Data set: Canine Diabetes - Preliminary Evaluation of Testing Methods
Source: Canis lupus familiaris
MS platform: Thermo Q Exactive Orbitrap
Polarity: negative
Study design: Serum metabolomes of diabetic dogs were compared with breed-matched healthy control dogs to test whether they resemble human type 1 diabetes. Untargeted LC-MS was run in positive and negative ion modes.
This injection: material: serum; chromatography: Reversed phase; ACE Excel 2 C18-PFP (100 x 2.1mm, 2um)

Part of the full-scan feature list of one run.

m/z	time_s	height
359.0272	140	8.3e4
201.0163	140	7.7e4
163.0248	140	6.3e4
261.0065	140	6.3e4
283.0050	140	6.0e4
192.9359	140	5.4e4
85.0290	140	4.4e4
297.0089	140	4.2e4
119.0350	140	4.2e4
378.0792	140	3.9e4
278.0547	140	3.8e4
417.0692	140	3.5e4
299.9178	140	3.5e4
340.9370	140	3.5e4
89.0107	140	1.9e5
150.9628	140	9.2e4
222.9691	140	7.4e4
149.0090	140	4.1e4
388.9649	140	3.6e4
175.0247	140	3.4e4
100.9879	141	1.4e5
300.9853	141	7.6e4
244.9286	141	3.7e4
195.8110	142	3.9e4
232.9027	143	2.7e5
197.8079	143	4.8e4
254.8844	143	4.0e4
145.0618	144	3.2e5
102.0557	144	1.5e5
111.9734	144	4.4e4
213.0492	144	3.4e4
89.0753	144	9.7e4
196.9205	145	7.4e4
88.9012	145	6.8e4
257.8190	145	5.3e4
263.0031	147	7.6e4
150.0182	147	5.2e4
280.9840	147	4.0e4
206.9726	147	3.6e4
219.0136	148	9.3e4
241.0214	148	4.3e5
152.0231	148	5.7e4
187.0028	148	4.7e4
201.1245	148	4.4e4
260.0451	149	2.6e5
174.0771	149	2.4e5
183.0332	149	1.4e5
198.0748	149	1.0e5
210.9723	149	9.2e4
178.9577	149	8.2e4
118.9873	149	7.6e4
284.0254	149	6.3e4
208.9169	149	6.3e4
148.9440	149	5.9e4
328.0326	149	5.2e4
190.0721	149	4.9e4
282.0099	149	4.7e4
462.2402	149	4.6e4
131.9986	149	4.3e4
377.1511	149	4.0e4
249.0073	149	3.5e4
266.0629	149	3.4e4
353.9946	149	3.3e4
130.0873	150	3.5e5
276.0174	150	2.3e5
148.9546	150	2.3e5
132.9950	150	2.1e5
144.0302	150	1.9e5
129.0195	150	1.2e5
279.0356	150	9.0e4
173.0203	150	8.2e4
274.0020	150	7.7e4
97.0039	150	6.7e4
266.9449	150	6.1e4
265.9888	150	5.0e4
135.0303	150	4.7e4
170.8709	150	4.3e4
231.8947	150	3.8e4
293.0142	150	3.8e4
146.0095	150	3.4e4
164.8360	151	1.1e5
146.0823	151	6.7e4
82.9538	151	5.6e4
174.0171	151	5.0e4
175.0248	151	4.3e4
129.0306	151	3.6e4
173.0090	152	9.0e4
304.0350	152	3.4e4
129.0558	152	1.1e5
301.0000	152	8.7e4
344.9897	152	8.1e4
117.0193	153	2.5e5
290.9710	153	4.1e4
92.0836	154	3.3e4
89.0095	155	2.2e5
230.9967	155	1.4e5
164.0579	155	3.4e4
89.0750	157	1.1e5
188.0023	157	8.5e4
206.9726	157	3.9e4
148.9243	158	1.6e5
150.9223	158	1.6e5
88.8992	158	8.4e4
155.0827	158	6.8e4
128.0718	158	6.2e4
104.9536	160	9.9e4
141.0195	161	6.0e4
180.8996	162	4.4e4
225.0169	163	5.4e4
322.8978	164	1.9e5
258.9148	164	3.3e4
197.8079	165	4.3e4
147.0663	166	6.2e4
243.0620	168	1.9e5
289.0677	169	1.4e5
333.0575	169	1.3e5
279.0387	169	7.9e4
222.0440	169	7.1e4
255.8220	169	5.2e4
195.8111	169	4.0e4
167.0461	171	2.1e5
286.9333	173	3.8e4
137.0356	174	4.2e5
302.0993	174	3.7e5
256.0938	174	2.4e5
160.0438	174	8.1e4
392.0948	174	4.7e4
375.0682	174	3.5e4
227.0785	175	5.5e4
292.0704	175	5.0e4
231.0984	175	4.0e4
116.0717	175	7.5e4
135.0122	175	5.0e4
257.8191	175	4.5e4
147.0663	175	3.5e4
248.9603	176	5.0e4
208.9468	179	3.8e4
273.0227	179	3.7e4
292.1401	180	5.8e4
136.9323	180	4.3e4
162.0488	181	7.7e4
235.0222	182	4.9e4
117.0557	183	1.6e5
88.8993	183	1.3e5
89.0749	183	1.1e5
188.9129	183	2.1e5
172.0073	183	3.8e4
308.9150	183	3.8e4
265.0925	183	3.2e4
233.1029	184	3.2e5
145.0506	184	6.9e4
183.0273	185	4.8e4
147.0663	186	1.8e5
143.0462	187	4.5e4
172.0615	189	7.8e4
304.9145	189	5.0e4
89.0094	190	2.3e5
154.9742	190	3.2e4
167.0209	191	3.3e4
197.0314	192	8.6e4
144.9449	193	3.2e4
146.9386	194	1.8e5
268.9527	194	5.9e4
144.9229	199	6.1e4
237.0914	199	3.6e4
147.0663	202	1.3e5
144.9780	202	6.0e4
119.9470	202	3.6e4
212.9673	202	3.4e4
100.9879	203	2.0e5
186.0866	203	1.8e5
210.9721	203	1.3e5
238.0251	203	1.2e5
131.9985	203	7.0e4
292.0438	203	6.7e4
288.9496	203	6.6e4
198.0771	203	6.2e4
325.9970	203	5.9e4
97.0039	203	5.4e4
196.0615	203	5.2e4
102.0196	203	4.8e4
254.0741	203	4.4e4
323.9809	203	4.1e4
445.0928	203	4.0e4
383.1223	204	4.2e5
242.0669	204	2.7e5
132.9950	204	2.5e5
310.0245	204	2.1e5
354.0143	204	1.0e5
316.0415	204	9.9e4
266.9448	204	7.6e4
224.0564	204	7.1e4
297.1188	204	6.5e4
389.1426	204	5.4e4
240.0223	204	4.2e4
119.0501	204	4.1e4
360.0316	204	4.1e4
236.0565	204	3.6e4
117.0191	204	8.6e4
287.0901	204	5.8e4
